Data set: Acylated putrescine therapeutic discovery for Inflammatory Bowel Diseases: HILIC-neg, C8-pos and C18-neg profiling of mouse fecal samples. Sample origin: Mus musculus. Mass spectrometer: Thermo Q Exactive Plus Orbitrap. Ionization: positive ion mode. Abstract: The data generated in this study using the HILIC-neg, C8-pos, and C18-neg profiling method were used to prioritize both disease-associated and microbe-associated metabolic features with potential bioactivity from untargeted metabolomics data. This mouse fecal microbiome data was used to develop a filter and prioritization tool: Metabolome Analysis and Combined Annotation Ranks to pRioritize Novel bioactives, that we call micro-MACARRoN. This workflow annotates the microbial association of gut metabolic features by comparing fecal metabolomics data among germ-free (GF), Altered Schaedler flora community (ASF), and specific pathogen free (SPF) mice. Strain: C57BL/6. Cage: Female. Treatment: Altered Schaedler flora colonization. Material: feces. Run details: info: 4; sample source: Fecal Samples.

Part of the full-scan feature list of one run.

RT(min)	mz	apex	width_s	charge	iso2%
8.02	563.925	3.6e5	6	-	-
8.02	707.606	2.1e5	4	-	-
8.03	563.674	4.8e5	9	-	-
8.03	667.612	1.9e5	3	-	-
8.03	621.960	4.0e5	7	2	-
8.03	743.678	1.9e5	4	-	-
8.04	611.455	3.9e5	9	-	-
8.04	809.262	3.6e5	8	-	-
8.04	680.747	2.7e5	6	-	-
8.04	716.667	2.0e5	4	-	-
8.04	731.212	6.6e5	10	-	-
8.04	808.927	5.4e5	8	-	-
8.04	658.526	6.0e5	4	1	-
8.04	541.912	2.1e5	6	-	-
8.05	611.204	5.7e5	8	2	-
8.05	665.656	5.0e5	4	1	-
8.05	552.918	3.3e5	6	-	-
8.05	730.878	9.1e5	8	-	-
8.05	552.667	4.4e5	9	-	-
8.05	808.593	3.9e5	9	1	-
8.05	622.712	2.3e5	10	-	-
8.05	669.490	2.2e5	7	2	-
8.07	716.203	1.1e6	8	1	-
8.07	793.917	4.9e5	8	3	-
8.07	610.953	3.9e5	8	-	-
8.07	716.871	3.6e5	8	-	-
8.07	541.661	3.4e5	8	2	-
8.07	1065.288	2.0e5	5	-	-
8.08	449.376	6.3e5	5	1	-
8.08	552.414	3.0e5	7	-	-
8.08	737.518	2.9e5	5	1	-
8.08	799.489	1.8e5	4	-	-
8.08	541.410	2.8e5	7	-	-
8.08	777.507	1.8e5	3	-	-
8.09	715.536	8.0e5	4	3	-
8.09	600.197	5.9e5	8	2	-
8.09	458.436	2.8e5	4	1	-
8.09	599.946	4.5e5	10	2	-
8.09	669.741	2.7e5	8	2	-
8.09	857.291	1.9e5	8	3	-
